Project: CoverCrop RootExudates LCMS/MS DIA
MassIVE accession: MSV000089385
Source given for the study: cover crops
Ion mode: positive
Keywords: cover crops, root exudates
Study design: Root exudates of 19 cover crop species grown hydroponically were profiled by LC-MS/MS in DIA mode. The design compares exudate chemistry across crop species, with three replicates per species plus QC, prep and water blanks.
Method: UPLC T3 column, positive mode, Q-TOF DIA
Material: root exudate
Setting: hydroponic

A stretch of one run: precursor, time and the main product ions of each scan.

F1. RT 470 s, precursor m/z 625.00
minor, ≤ 15 %: m/z 91.054 107.086 135.081 201.047 279.094 325.160 567.274 570.203 609.158
intermediate, 15–50 %: m/z 289.115 295.132 324.150 569.198
dominant, > 50 %: m/z 323.147

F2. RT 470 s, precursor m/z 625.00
intermediate, 15–50 %: m/z 201.046 207.066 265.108 279.094 324.150 325.162 561.258 567.274 570.202 609.158
dominant, > 50 %: m/z 289.115 295.132 323.147 569.199

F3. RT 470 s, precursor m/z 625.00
intermediate, 15–50 %: m/z 149.024 201.047 207.066 265.108 279.094 325.162 561.261 567.275 570.202 609.159
dominant, > 50 %: m/z 289.115 295.132 323.147 569.198

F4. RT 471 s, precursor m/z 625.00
intermediate, 15–50 %: m/z 149.024 201.047 207.066 265.108 279.093 323.147 325.163 561.260 567.274 570.202 609.158
dominant, > 50 %: m/z 289.115 295.132 569.198

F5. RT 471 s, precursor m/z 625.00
intermediate, 15–50 %: m/z 201.047 207.066 265.108 279.094 323.147 325.163 391.332 567.274 570.201 573.174 609.157
dominant, > 50 %: m/z 289.115 295.132 569.198

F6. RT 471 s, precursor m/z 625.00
intermediate, 15–50 %: m/z 201.047 207.066 265.108 279.094 323.147 325.163 329.137 567.275 570.202 609.158
dominant, > 50 %: m/z 289.115 295.132 391.332 569.199

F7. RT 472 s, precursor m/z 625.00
intermediate, 15–50 %: m/z 201.047 207.066 265.107 279.095 325.163 329.136 563.375 567.275 570.203
dominant, > 50 %: m/z 289.115 295.132 323.147 391.332 569.199

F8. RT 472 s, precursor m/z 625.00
intermediate, 15–50 %: m/z 201.047 207.066 265.108 279.094 289.115 295.131 324.152 325.161 391.332 563.376 570.202
dominant, > 50 %: m/z 323.147 329.136 569.199

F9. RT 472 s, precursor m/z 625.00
minor, ≤ 15 %: m/z 77.039 91.055 121.066 201.047 325.161 391.332 570.202
intermediate, 15–50 %: m/z 289.115 295.132 324.152 329.136 563.376 569.199
dominant, > 50 %: m/z 323.147

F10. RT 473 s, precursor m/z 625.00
minor, ≤ 15 %: m/z 77.039 91.055 121.065 201.047 279.095 289.115 295.132 329.136 563.376 570.202
intermediate, 15–50 %: m/z 324.152 409.184 569.199
dominant, > 50 %: m/z 323.147

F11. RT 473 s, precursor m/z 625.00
minor, ≤ 15 %: m/z 77.039 91.054 121.065 289.115 329.136 401.174 410.187 435.213 563.377 570.202
intermediate, 15–50 %: m/z 324.151 409.184 569.199
dominant, > 50 %: m/z 323.147

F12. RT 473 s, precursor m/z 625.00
minor, ≤ 15 %: m/z 77.039 91.055 121.065 203.106 335.123 570.203
intermediate, 15–50 %: m/z 324.151 401.173 410.187 435.213 563.376 569.200
dominant, > 50 %: m/z 323.147 409.184

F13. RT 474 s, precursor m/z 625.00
minor, ≤ 15 %: m/z 121.065 203.107 263.128 324.151 335.124 402.177 563.377 570.202
intermediate, 15–50 %: m/z 401.173 410.187 435.212 569.199
dominant, > 50 %: m/z 323.147 409.184

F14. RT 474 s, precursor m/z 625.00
minor, ≤ 15 %: m/z 175.112 203.107 263.128 324.150 335.124 402.176 436.215 563.376
intermediate, 15–50 %: m/z 323.147 401.172 410.188 435.212 569.199
dominant, > 50 %: m/z 409.183

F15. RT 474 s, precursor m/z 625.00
minor, ≤ 15 %: m/z 175.112 203.107 210.087 263.128 323.147 335.123 401.172 402.176 563.376 569.199 570.202
intermediate, 15–50 %: m/z 410.188 435.212
dominant, > 50 %: m/z 409.184

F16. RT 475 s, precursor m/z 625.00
minor, ≤ 15 %: m/z 175.112 203.107 210.087 263.129 323.147 401.173 411.190 435.212 563.376 564.380 569.200 570.203
intermediate, 15–50 %: m/z 410.188
dominant, > 50 %: m/z 409.184

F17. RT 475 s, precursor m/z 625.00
minor, ≤ 15 %: m/z 84.960 175.113 203.107 263.129 323.148 401.173 409.389 435.213 563.379 564.382 570.204
intermediate, 15–50 %: m/z 410.188 569.201
dominant, > 50 %: m/z 409.185

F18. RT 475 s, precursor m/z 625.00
minor, ≤ 15 %: m/z 175.113 203.107 210.087 263.128 323.147 401.173 409.388 435.213 564.380 570.203
intermediate, 15–50 %: m/z 410.187 563.377 569.200
dominant, > 50 %: m/z 409.184

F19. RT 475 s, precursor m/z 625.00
minor, ≤ 15 %: m/z 175.112 203.107 263.128 265.108 323.147 401.173 409.388 453.186 564.380 570.203
intermediate, 15–50 %: m/z 410.187 563.377 569.200
dominant, > 50 %: m/z 409.184

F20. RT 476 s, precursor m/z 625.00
minor, ≤ 15 %: m/z 175.113 203.107 210.087 235.134 263.128 265.108 323.147 409.388 564.379 570.203
intermediate, 15–50 %: m/z 410.187 563.376 569.199
dominant, > 50 %: m/z 409.184

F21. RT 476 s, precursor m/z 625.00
minor, ≤ 15 %: m/z 91.054 175.113 203.107 210.087 235.133 263.127 323.147 411.192 564.380 570.202
intermediate, 15–50 %: m/z 410.188 563.376 569.200
dominant, > 50 %: m/z 409.183

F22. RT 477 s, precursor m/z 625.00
minor, ≤ 15 %: m/z 119.086 147.117 175.112 203.107 210.086 235.133 263.128 323.147 411.197 564.380 569.199
intermediate, 15–50 %: m/z 410.187 563.376
dominant, > 50 %: m/z 409.184

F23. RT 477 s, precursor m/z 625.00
minor, ≤ 15 %: m/z 175.113 203.107 210.087 235.133 263.128 313.141 323.147 411.192 564.380 569.200
intermediate, 15–50 %: m/z 410.186 563.377
dominant, > 50 %: m/z 409.183

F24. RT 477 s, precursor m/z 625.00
minor, ≤ 15 %: m/z 175.113 203.107 210.087 263.128 313.141 323.147 401.172 411.195 564.379 569.199
intermediate, 15–50 %: m/z 410.187 563.376
dominant, > 50 %: m/z 409.183

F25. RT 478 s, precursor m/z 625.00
minor, ≤ 15 %: m/z 175.113 203.107 263.129 313.142 323.147 401.173 411.195 412.202 489.305 564.380 569.200
intermediate, 15–50 %: m/z 410.188 563.377
dominant, > 50 %: m/z 409.183

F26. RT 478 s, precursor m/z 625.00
minor, ≤ 15 %: m/z 203.107 205.122 313.141 323.147 489.304 569.199 601.131
intermediate, 15–50 %: m/z 401.172 410.187 412.202 564.379
dominant, > 50 %: m/z 409.183 411.199 563.376

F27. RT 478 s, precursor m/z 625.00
minor, ≤ 15 %: m/z 177.127 205.123 265.144 323.147 410.187 533.284 564.380 569.200 601.132
intermediate, 15–50 %: m/z 401.173 409.184 412.205 563.377
dominant, > 50 %: m/z 411.199

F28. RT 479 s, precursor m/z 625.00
minor, ≤ 15 %: m/z 149.024 177.128 205.123 207.066 265.144 323.147 401.173 409.184 533.284 564.380 601.131
intermediate, 15–50 %: m/z 412.204 563.377
dominant, > 50 %: m/z 411.199

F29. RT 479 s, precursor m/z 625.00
minor, ≤ 15 %: m/z 149.024 177.128 205.123 207.066 265.144 409.183 413.206 533.283 563.377 564.380 601.131
intermediate, 15–50 %: m/z 412.203
dominant, > 50 %: m/z 411.199

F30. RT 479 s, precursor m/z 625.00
minor, ≤ 15 %: m/z 149.024 177.128 205.123 207.066 265.144 409.184 413.202 437.194 533.284 563.377 564.379 601.131
intermediate, 15–50 %: m/z 412.203
dominant, > 50 %: m/z 411.199

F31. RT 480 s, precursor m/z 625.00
minor, ≤ 15 %: m/z 119.086 177.128 205.123 207.066 265.144 409.183 413.207 438.197 533.284 563.377 601.132
intermediate, 15–50 %: m/z 412.202 437.194
dominant, > 50 %: m/z 411.199

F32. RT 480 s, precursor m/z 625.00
minor, ≤ 15 %: m/z 119.086 177.127 205.123 265.144 409.184 410.187 413.209 438.197 533.284 563.377 601.131
intermediate, 15–50 %: m/z 412.203 437.194
dominant, > 50 %: m/z 411.199

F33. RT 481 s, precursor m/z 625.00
minor, ≤ 15 %: m/z 177.128 205.123 265.144 329.228 410.187 438.198 453.167 563.376 601.131
intermediate, 15–50 %: m/z 119.086 409.183 412.203 437.193
dominant, > 50 %: m/z 411.199

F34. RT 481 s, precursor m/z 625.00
minor, ≤ 15 %: m/z 177.127 203.107 205.123 265.144 410.187 438.197 453.168 563.376 601.131
intermediate, 15–50 %: m/z 119.086 409.184 412.202 437.194
dominant, > 50 %: m/z 411.199

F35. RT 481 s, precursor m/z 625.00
minor, ≤ 15 %: m/z 119.086 177.127 203.107 205.123 265.144 410.187 413.203 438.197 563.377 607.402
intermediate, 15–50 %: m/z 409.184 412.202 437.194
dominant, > 50 %: m/z 411.199

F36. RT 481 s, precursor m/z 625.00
minor, ≤ 15 %: m/z 119.086 177.127 205.123 265.144 410.187 413.207 438.197 563.376
intermediate, 15–50 %: m/z 409.183 412.203 437.194
dominant, > 50 %: m/z 411.199

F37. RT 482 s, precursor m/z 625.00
minor, ≤ 15 %: m/z 119.086 177.128 205.123 265.144 409.183 410.187 413.205 437.198 438.200 563.376
intermediate, 15–50 %: m/z 412.203
dominant, > 50 %: m/z 411.199

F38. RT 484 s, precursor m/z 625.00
minor, ≤ 15 %: m/z 119.086 177.128 205.123 265.144 268.264 269.268 413.204 437.195 497.288
intermediate, 15–50 %: m/z 412.202
dominant, > 50 %: m/z 411.199

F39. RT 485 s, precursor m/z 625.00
minor, ≤ 15 %: m/z 177.128 205.123 265.144 268.264 269.267 413.206 437.195 497.287
intermediate, 15–50 %: m/z 412.202
dominant, > 50 %: m/z 411.199

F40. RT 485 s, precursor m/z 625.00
minor, ≤ 15 %: m/z 177.128 205.123 265.144 268.264 413.206 497.287
intermediate, 15–50 %: m/z 412.203
dominant, > 50 %: m/z 411.200

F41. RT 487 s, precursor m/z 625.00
minor, ≤ 15 %: m/z 177.127 191.107 201.047 205.123 265.144 279.093 387.157 410.187 411.404 413.205 561.360
intermediate, 15–50 %: m/z 409.183 412.202
dominant, > 50 %: m/z 411.199

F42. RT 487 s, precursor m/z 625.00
minor, ≤ 15 %: m/z 84.960 191.107 201.047 265.108 265.144 279.094 387.159 401.173 410.187 411.405 561.360
intermediate, 15–50 %: m/z 409.184 412.202
dominant, > 50 %: m/z 411.199

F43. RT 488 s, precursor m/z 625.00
minor, ≤ 15 %: m/z 84.960 191.106 201.047 207.066 265.107 279.094 337.163 402.177 410.187 561.360
intermediate, 15–50 %: m/z 401.172 409.184 412.203
dominant, > 50 %: m/z 411.199

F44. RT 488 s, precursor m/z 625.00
minor, ≤ 15 %: m/z 84.960 177.127 201.047 205.122 265.108 279.094 337.162 402.176 410.187 561.360
intermediate, 15–50 %: m/z 401.172 409.183 412.202
dominant, > 50 %: m/z 411.199

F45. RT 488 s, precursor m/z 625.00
minor, ≤ 15 %: m/z 177.127 205.122 265.107 265.144 279.094 337.162 402.176 410.187 411.404 561.361
intermediate, 15–50 %: m/z 401.173 409.184 412.203
dominant, > 50 %: m/z 411.199

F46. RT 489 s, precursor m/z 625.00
minor, ≤ 15 %: m/z 177.127 205.122 265.108 265.144 337.162 402.175 410.187 411.404 413.206 561.360
intermediate, 15–50 %: m/z 401.172 409.183 412.202
dominant, > 50 %: m/z 411.199

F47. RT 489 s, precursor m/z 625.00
minor, ≤ 15 %: m/z 177.127 191.107 205.122 265.144 337.162 402.176 410.187 411.404 413.205 561.360
intermediate, 15–50 %: m/z 401.172 409.183 412.202
dominant, > 50 %: m/z 411.199

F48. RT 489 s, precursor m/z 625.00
minor, ≤ 15 %: m/z 177.127 191.107 205.123 265.144 337.163 338.166 401.172 402.176 409.183 410.187 413.201 561.360
intermediate, 15–50 %: m/z 412.203
dominant, > 50 %: m/z 411.199

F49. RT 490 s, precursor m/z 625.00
minor, ≤ 15 %: m/z 163.112 177.127 191.107 205.122 265.144 338.167 401.172 411.404 413.204 561.361
intermediate, 15–50 %: m/z 337.162 409.183 412.202
dominant, > 50 %: m/z 411.199

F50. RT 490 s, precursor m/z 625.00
minor, ≤ 15 %: m/z 163.112 177.127 191.107 205.122 265.144 401.173 409.183 410.188 411.404 413.205 561.360
intermediate, 15–50 %: m/z 337.162 412.202
dominant, > 50 %: m/z 411.199

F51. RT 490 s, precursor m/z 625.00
minor, ≤ 15 %: m/z 163.112 191.107 205.123 265.109 265.144 337.163 401.173 409.184 411.405 413.205 423.199 561.361
intermediate, 15–50 %: m/z 412.203
dominant, > 50 %: m/z 411.200

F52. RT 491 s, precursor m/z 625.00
minor, ≤ 15 %: m/z 163.112 191.107 201.047 251.128 265.107 337.162 401.173 409.184 411.404 413.205 423.199 561.361
intermediate, 15–50 %: m/z 412.202
dominant, > 50 %: m/z 411.199

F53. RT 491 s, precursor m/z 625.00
minor, ≤ 15 %: m/z 163.111 191.107 251.128 279.094 337.162 365.220 401.172 409.183 411.404 413.204 423.200 435.213
intermediate, 15–50 %: m/z 412.202
dominant, > 50 %: m/z 411.199

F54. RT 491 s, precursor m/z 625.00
minor, ≤ 15 %: m/z 84.960 163.112 191.107 265.108 279.094 337.163 365.220 402.176 423.199 435.213
intermediate, 15–50 %: m/z 401.173 409.184 412.202
dominant, > 50 %: m/z 411.199

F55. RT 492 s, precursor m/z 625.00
minor, ≤ 15 %: m/z 84.960 163.112 191.106 201.047 265.107 279.094 337.162 423.199 435.212
intermediate, 15–50 %: m/z 402.176 409.184 412.202
dominant, > 50 %: m/z 401.172 411.199

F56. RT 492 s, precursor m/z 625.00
minor, ≤ 15 %: m/z 84.960 91.054 163.112 191.107 265.109 279.094 337.163 412.202 423.200 435.213
intermediate, 15–50 %: m/z 402.176 409.183
dominant, > 50 %: m/z 401.172 411.199

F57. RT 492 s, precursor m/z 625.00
minor, ≤ 15 %: m/z 91.054 163.112 191.107 279.094 304.300 401.375 403.179 409.183 412.203 423.200
intermediate, 15–50 %: m/z 337.162 402.176
dominant, > 50 %: m/z 401.173 411.199

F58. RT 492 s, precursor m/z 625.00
minor, ≤ 15 %: m/z 91.054 163.112 191.107 304.300 338.166 401.375 403.180 409.183 412.202 423.200
intermediate, 15–50 %: m/z 337.162 402.176
dominant, > 50 %: m/z 401.172 411.199

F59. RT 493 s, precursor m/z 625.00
minor, ≤ 15 %: m/z 91.054 119.086 163.112 304.300 338.166 401.375 403.180 409.184 412.202 437.193
intermediate, 15–50 %: m/z 337.162 402.176
dominant, > 50 %: m/z 401.173 411.199

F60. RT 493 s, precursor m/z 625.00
minor, ≤ 15 %: m/z 84.960 91.055 119.086 163.112 304.301 339.179 409.184 412.204 438.199
intermediate, 15–50 %: m/z 337.163 402.177 437.195
dominant, > 50 %: m/z 401.173 411.200

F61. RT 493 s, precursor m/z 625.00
minor, ≤ 15 %: m/z 91.055 163.112 191.107 304.300 339.178 409.184
intermediate, 15–50 %: m/z 119.086 337.162 402.176 412.203 438.197
dominant, > 50 %: m/z 401.172 411.199 437.194

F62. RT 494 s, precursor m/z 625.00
minor, ≤ 15 %: m/z 91.054 163.112 191.107 337.162 340.182 409.184
intermediate, 15–50 %: m/z 119.086 339.178 402.176 412.202 438.197
dominant, > 50 %: m/z 401.172 411.199 437.193

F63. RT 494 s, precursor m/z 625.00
minor, ≤ 15 %: m/z 91.055 163.112 191.107 337.163 340.182 409.184
intermediate, 15–50 %: m/z 119.086 339.178 402.176 412.203 438.197
dominant, > 50 %: m/z 401.173 411.199 437.194

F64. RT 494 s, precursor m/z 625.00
minor, ≤ 15 %: m/z 163.112 165.128 191.107 340.182 409.184 533.329
intermediate, 15–50 %: m/z 119.086 402.176 412.203 438.197
dominant, > 50 %: m/z 339.178 401.172 411.199 437.193

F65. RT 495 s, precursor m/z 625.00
minor, ≤ 15 %: m/z 163.112 165.127 337.106 409.184 533.329
intermediate, 15–50 %: m/z 119.086 340.182 402.176 412.202 438.197
dominant, > 50 %: m/z 339.178 401.172 411.199 437.194

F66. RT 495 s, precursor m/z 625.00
minor, ≤ 15 %: m/z 119.086 163.112 165.128 337.105 402.176 409.185 438.197 533.330
intermediate, 15–50 %: m/z 340.182 412.202 437.193
dominant, > 50 %: m/z 339.178 401.172 411.199

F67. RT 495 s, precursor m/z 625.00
minor, ≤ 15 %: m/z 119.086 163.112 165.127 337.105 402.176 409.184 438.198 533.329
intermediate, 15–50 %: m/z 340.182 401.172 412.202 437.194
dominant, > 50 %: m/z 339.178 411.199

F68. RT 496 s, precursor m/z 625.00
minor, ≤ 15 %: m/z 119.086 163.112 165.128 279.094 402.176 409.184 437.194 533.330
intermediate, 15–50 %: m/z 337.105 340.182 401.172 412.203
dominant, > 50 %: m/z 339.178 411.199

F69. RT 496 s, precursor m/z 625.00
minor, ≤ 15 %: m/z 163.112 191.107 201.047 279.094 340.182 402.176 409.184 437.194 533.329
intermediate, 15–50 %: m/z 337.105 401.172 412.203
dominant, > 50 %: m/z 339.178 411.199

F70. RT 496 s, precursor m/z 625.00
minor, ≤ 15 %: m/z 163.112 201.047 279.095 337.106 337.162 340.182 341.193 409.184 533.329
intermediate, 15–50 %: m/z 339.178 402.176 412.203
dominant, > 50 %: m/z 401.173 411.199

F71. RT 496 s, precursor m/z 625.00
minor, ≤ 15 %: m/z 163.112 201.047 279.094 337.105 337.163 340.182 341.193 409.185 533.330
intermediate, 15–50 %: m/z 339.178 402.176 412.203
dominant, > 50 %: m/z 401.173 411.199

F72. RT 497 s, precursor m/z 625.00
minor, ≤ 15 %: m/z 163.112 279.094 337.105 337.162 340.182 341.193 401.375 403.179 412.203 533.330
intermediate, 15–50 %: m/z 339.178 402.176
dominant, > 50 %: m/z 401.173 411.199

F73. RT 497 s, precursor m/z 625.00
minor, ≤ 15 %: m/z 84.960 201.047 279.094 337.162 340.181 341.193 401.375 403.178 412.203 533.329
intermediate, 15–50 %: m/z 402.176 411.199
dominant, > 50 %: m/z 339.178 401.172

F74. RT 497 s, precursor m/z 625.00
minor, ≤ 15 %: m/z 165.127 201.047 337.162 340.181 341.193 401.375 403.179 412.202 497.236 533.329
intermediate, 15–50 %: m/z 402.175 411.199
dominant, > 50 %: m/z 339.178 401.172

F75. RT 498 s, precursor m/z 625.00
minor, ≤ 15 %: m/z 84.960 165.128 210.086 279.093 337.163 341.193 412.203 497.236 533.329
intermediate, 15–50 %: m/z 340.181 402.176 411.199
dominant, > 50 %: m/z 339.178 401.172

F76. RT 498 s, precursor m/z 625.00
minor, ≤ 15 %: m/z 165.128 201.047 210.086 279.094 337.163 341.192 412.202
intermediate, 15–50 %: m/z 340.182 402.176 411.199 497.236 533.329
dominant, > 50 %: m/z 339.178 401.172

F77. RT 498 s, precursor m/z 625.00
minor, ≤ 15 %: m/z 165.127 210.087 337.163 341.191 402.175 412.202 485.250 498.239
intermediate, 15–50 %: m/z 340.181 401.172 497.236 533.329
dominant, > 50 %: m/z 339.178 411.199

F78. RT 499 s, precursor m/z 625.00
minor, ≤ 15 %: m/z 84.960 201.047 337.163 485.250 498.240
intermediate, 15–50 %: m/z 210.087 340.182 401.172 412.203 497.236 533.329 539.210
dominant, > 50 %: m/z 339.178 411.199

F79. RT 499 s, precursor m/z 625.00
minor, ≤ 15 %: m/z 84.960 337.162 340.181 401.170 423.198 485.249 498.238
intermediate, 15–50 %: m/z 210.087 412.202 497.236 533.329 539.210
dominant, > 50 %: m/z 339.178 411.199

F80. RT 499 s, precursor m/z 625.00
minor, ≤ 15 %: m/z 201.047 279.094 337.163 340.182 423.199 498.240 540.215
intermediate, 15–50 %: m/z 210.087 412.202 497.236 533.330 539.210
dominant, > 50 %: m/z 339.178 411.199

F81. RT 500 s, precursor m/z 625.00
minor, ≤ 15 %: m/z 84.960 201.047 279.094 337.163 423.199 498.240
intermediate, 15–50 %: m/z 210.087 339.178 412.203 497.236 533.329 540.214
dominant, > 50 %: m/z 411.199 539.210

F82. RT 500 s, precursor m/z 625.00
intermediate, 15–50 %: m/z 84.960 201.047 210.087 279.093 337.163 339.178 412.203 498.240 516.237 533.329 540.214
dominant, > 50 %: m/z 411.199 497.236 539.210

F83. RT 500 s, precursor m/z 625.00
intermediate, 15–50 %: m/z 84.960 201.048 210.087 279.094 337.162 339.178 412.203 498.240 516.235 533.329 540.214
dominant, > 50 %: m/z 411.199 497.236 539.210

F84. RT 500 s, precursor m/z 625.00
intermediate, 15–50 %: m/z 84.960 201.047 210.087 279.094 337.163 339.178 351.179 498.239 517.242 533.329 539.210
dominant, > 50 %: m/z 411.199 497.236 516.236

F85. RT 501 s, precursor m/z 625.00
intermediate, 15–50 %: m/z 84.960 201.046 210.087 279.094 337.162 339.178 351.179 399.161 411.199 498.240 516.236 533.330 539.210
dominant, > 50 %: m/z 497.236

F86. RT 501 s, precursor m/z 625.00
minor, ≤ 15 %: m/z 84.960 110.034 201.046 337.163 372.143
intermediate, 15–50 %: m/z 210.087 279.094 351.180 399.159 411.199 498.240 516.236
dominant, > 50 %: m/z 339.179 497.236

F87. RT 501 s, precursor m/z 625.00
minor, ≤ 15 %: m/z 110.034 201.047 279.093 327.167 372.142 516.237 529.275
intermediate, 15–50 %: m/z 210.087 351.180 399.158 411.198 498.239
dominant, > 50 %: m/z 339.178 497.236

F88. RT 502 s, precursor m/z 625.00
minor, ≤ 15 %: m/z 110.034 201.046 279.094 340.182 351.180 372.141 529.275
intermediate, 15–50 %: m/z 210.086 327.168 399.158 411.198 498.239
dominant, > 50 %: m/z 339.178 497.236

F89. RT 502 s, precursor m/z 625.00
minor, ≤ 15 %: m/z 110.034 279.093 300.291 351.180 372.142 529.277
intermediate, 15–50 %: m/z 210.087 327.168 340.182 399.158 411.199 498.240
dominant, > 50 %: m/z 339.178 497.236

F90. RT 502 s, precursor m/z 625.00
minor, ≤ 15 %: m/z 110.034 300.290 328.171 351.181 399.160 423.200 529.276
intermediate, 15–50 %: m/z 210.087 340.182 411.199 498.240
dominant, > 50 %: m/z 327.168 339.178 497.236

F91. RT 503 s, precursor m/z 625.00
minor, ≤ 15 %: m/z 201.047 279.094 300.290 328.171 412.321 423.200 497.290
intermediate, 15–50 %: m/z 210.087 340.182 411.199 498.240
dominant, > 50 %: m/z 327.168 339.178 497.237
